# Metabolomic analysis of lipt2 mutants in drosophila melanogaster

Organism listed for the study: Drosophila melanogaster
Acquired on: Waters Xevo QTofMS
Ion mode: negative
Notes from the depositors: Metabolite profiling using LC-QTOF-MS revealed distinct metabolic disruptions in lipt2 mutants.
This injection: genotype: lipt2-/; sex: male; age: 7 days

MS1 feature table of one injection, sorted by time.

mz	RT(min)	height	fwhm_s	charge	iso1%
134.939	0.09	9.1e0	6	-	-
116.973	0.10	9.3e0	6	-	-
144.972	0.12	5.4e0	7	-	-
142.020	0.16	1.5e1	9	-	-
187.019	0.16	4.1e0	5	-	-
110.898	0.17	1.4e1	14	-	-
170.828	0.17	9.1e0	6	-	-
89.025	0.17	4.1e0	3	-	-
157.994	0.18	1.5e1	18	-	-
314.982	0.18	8.1e0	3	-	-
220.987	0.18	3.0e0	3	-	-
134.944	0.21	1.1e1	9	-	-
336.968	0.22	7.1e0	9	-	-
216.916	0.22	6.3e0	4	-	-
194.958	0.22	4.1e0	4	-	-
434.949	0.22	3.0e0	3	-	-
338.940	0.23	6.1e0	5	-	-
112.892	0.23	6.1e0	8	-	-
328.885	0.23	3.0e0	7	-	-
114.053	0.23	3.0e0	6	-	-
74.940	0.24	5.1e0	8	-	-
70.944	0.26	1.6e1	5	-	-
116.927	0.28	8.2e0	7	-	-
352.941	0.28	6.1e0	6	-	-
156.104	0.29	6.1e0	12	-	-
92.928	0.29	5.8e0	7	-	-
112.896	0.29	4.1e0	6	-	-
192.960	0.31	6.1e0	3	-	-
194.950	0.31	4.1e0	12	-	-
181.076	0.32	1.1e1	8	-	-
174.836	0.32	3.0e0	9	-	-
353.951	0.32	2.0e0	8	-	-
119.030	0.33	1.7e1	7	-	-
202.986	0.35	1.7e1	17	-	-
172.828	0.36	5.1e0	8	-	-
102.960	0.37	5.1e0	11	-	-
143.981	0.37	4.0e0	4	-	-
170.832	0.39	9.1e0	6	-	-
352.948	0.40	5.1e0	7	-	-
144.975	0.42	1.1e1	3	-	-
244.974	0.42	6.1e0	10	-	-
202.097	0.42	5.1e0	6	-	-
110.901	0.43	1.4e1	6	-	-
170.082	0.43	2.0e0	6	-	-
114.055	0.44	7.1e0	10	-	-
192.964	0.44	6.1e0	6	-	-
89.021	0.45	5.1e0	7	-	-
70.946	0.46	2.0e1	11	-	-
242.968	0.46	7.8e0	4	-	-
172.831	0.49	5.1e0	4	-	-
102.955	0.51	6.1e0	9	-	-
134.944	0.54	2.2e1	4	-	-
181.068	0.54	2.1e1	5	-	-
646.879	0.57	2.7e1	4	-	-
780.909	0.57	1.8e1	4	-	-
118.925	0.57	1.1e1	3	-	-
876.912	0.57	9.6e0	5	-	-
730.879	0.58	2.3e1	3	-	-
602.904	0.58	1.0e1	5	-	-
666.961	0.58	1.0e1	6	-	-
60.017	0.58	7.2e0	11	-	-
131.079	0.59	2.8e1	8	-	-
419.974	0.59	1.9e1	5	-	-
144.976	0.59	1.5e1	6	-	-
128.957	0.59	1.1e1	6	-	-
435.092	0.60	2.3e1	3	-	-
467.044	0.61	1.8e1	6	-	-
134.947	0.61	1.2e1	5	-	-
485.011	0.61	8.6e0	4	-	-
631.078	0.61	8.1e0	5	-	-
478.984	0.63	2.5e1	6	-	-
381.007	0.63	2.2e1	4	-	-
396.978	0.63	2.1e1	7	-	-
300.008	0.63	1.3e1	5	-	-
432.008	0.64	2.1e1	4	-	-
354.953	0.64	9.4e0	3	-	-
366.130	0.65	2.1e1	4	-	-
238.023	0.65	2.0e1	7	-	-
275.981	0.65	1.0e1	4	-	-
229.990	0.65	9.8e0	5	-	-
109.040	0.66	1.9e1	4	-	-
106.041	0.66	9.1e0	5	-	-
158.316	0.66	6.1e0	8	-	-
309.137	0.67	1.0e1	4	-	-
209.080	0.70	6.8e0	4	-	-
407.109	0.70	3.0e0	5	-	-
242.961	0.71	9.1e0	6	-	-
247.037	0.71	7.1e0	8	-	-
162.964	0.71	6.1e0	5	-	-
70.948	0.71	6.1e0	3	-	-
168.077	0.72	2.8e1	4	-	-
294.022	0.74	4.1e0	6	-	-
79.957	0.75	1.4e1	4	-	-
714.098	0.77	1.4e1	4	-	-
410.129	0.78	2.1e1	4	-	-
589.102	0.78	1.9e1	4	-	-
242.078	0.78	1.8e1	5	-	-
308.032	0.78	1.7e1	4	-	-
85.031	0.78	1.5e1	7	-	-
471.157	0.78	1.1e1	4	-	-
311.111	0.79	1.7e1	5	-	-
83.017	0.79	6.1e0	6	-	-
686.184	0.80	4.1e0	4	-	-
100.036	0.81	9.3e0	5	-	-
241.083	0.81	5.1e0	4	-	-
162.052	0.82	2.8e1	8	-	-
633.195	0.82	1.3e1	4	-	-
221.063	0.85	1.5e1	5	-	-
212.038	0.87	8.9e0	6	-	-
881.274	0.88	1.7e1	5	-	-
619.233	0.89	2.2e1	4	-	-
722.197	0.91	2.3e1	6	-	-
767.249	0.91	1.0e1	4	-	-
757.221	0.91	5.7e0	4	-	-
213.019	0.93	2.3e1	5	-	-
542.133	0.93	2.0e1	3	-	-
947.278	0.93	1.0e1	4	-	-
169.046	0.94	1.3e1	9	-	-
601.145	0.94	7.1e0	6	-	-
559.173	0.94	5.9e0	5	-	-
83.017	0.94	2.0e0	4	-	-
143.041	0.96	2.4e1	5	-	-
220.031	0.96	1.7e1	8	-	-
784.202	0.96	5.1e0	6	-	-
174.115	0.96	3.0e0	10	-	-
158.988	0.98	1.6e1	6	-	-
162.963	0.98	3.0e0	7	-	-
119.035	0.99	1.8e1	21	-	-
116.926	0.99	6.1e0	8	-	-
94.928	0.99	2.0e0	9	-	-
376.096	1.00	2.8e1	4	-	-
213.944	1.00	9.1e0	4	-	-
88.036	1.00	3.0e0	7	-	-
214.050	1.01	1.5e1	6	-	-
157.993	1.01	1.0e1	8	-	-
661.145	1.01	7.1e0	6	-	-
173.103	1.02	3.0e0	8	-	-
60.014	1.03	5.1e0	6	-	-
202.988	1.07	2.1e1	5	-	-
192.953	1.07	4.1e0	8	-	-
118.919	1.08	1.9e1	5	-	-
187.006	1.09	7.1e0	4	-	-
174.115	1.09	3.0e0	10	-	-
243.087	1.10	6.1e0	7	-	-
239.079	1.10	3.0e0	4	-	-
829.276	1.10	2.0e0	6	-	-
132.944	1.12	2.1e1	5	-	-
242.962	1.13	7.1e0	9	-	-
375.060	1.13	3.0e0	4	-	-
142.020	1.14	1.2e1	13	-	-
125.044	1.14	7.1e0	7	-	-
128.964	1.15	1.1e1	8	-	-
102.957	1.16	7.1e0	7	-	-
136.949	1.16	2.0e0	6	-	-
202.992	1.17	1.8e1	7	-	-
108.901	1.17	1.4e1	10	-	-
110.903	1.17	1.4e1	7	-	-
72.944	1.19	2.5e1	11	-	-
132.949	1.19	2.4e1	15	-	-
70.947	1.20	2.8e1	8	-	-
157.991	1.20	1.8e1	9	-	-
116.973	1.20	1.5e1	20	-	-
215.033	1.20	1.3e1	7	-	-
108.904	1.20	1.3e1	8	-	-
89.024	1.20	8.1e0	6	-	-
412.954	1.20	3.0e0	6	-	-
256.959	1.20	2.0e0	6	-	-
156.101	1.21	6.1e0	11	-	-
202.025	1.21	6.1e0	4	-	-
149.046	1.21	5.1e0	4	-	-
114.053	1.22	9.1e0	3	-	-
192.959	1.22	8.1e0	12	-	-
200.094	1.22	7.1e0	6	-	-
116.931	1.22	5.1e0	6	-	-
299.010	1.23	7.1e0	5	-	-
499.098	1.23	2.0e0	7	-	-
240.963	1.24	1.0e1	6	-	-
144.979	1.24	1.0e1	4	-	-
154.063	1.24	8.1e0	5	-	-
134.944	1.26	1.5e1	6	-	-
118.967	1.26	4.7e0	6	-	-
701.213	1.26	4.1e0	6	-	-
94.928	1.27	6.1e0	8	-	-
60.019	1.27	6.1e0	9	-	-
158.993	1.28	2.4e1	8	-	-
156.102	1.28	8.1e0	4	-	-
74.939	1.28	5.1e0	4	-	-
88.037	1.28	3.6e0	9	-	-
148.042	1.30	1.1e1	6	-	-
110.903	1.31	1.1e1	7	-	-
101.027	1.31	6.0e0	5	-	-
284.992	1.33	3.0e0	8	-	-
213.945	1.34	2.0e0	6	-	-
60.018	1.35	6.1e0	6	-	-
108.903	1.36	1.9e1	19	-	-
124.006	1.36	4.3e0	7	-	-
202.988	1.37	2.0e1	6	-	-
144.972	1.37	1.0e1	11	-	-
168.048	1.37	8.3e0	7	-	-
128.959	1.38	2.0e1	3	-	-
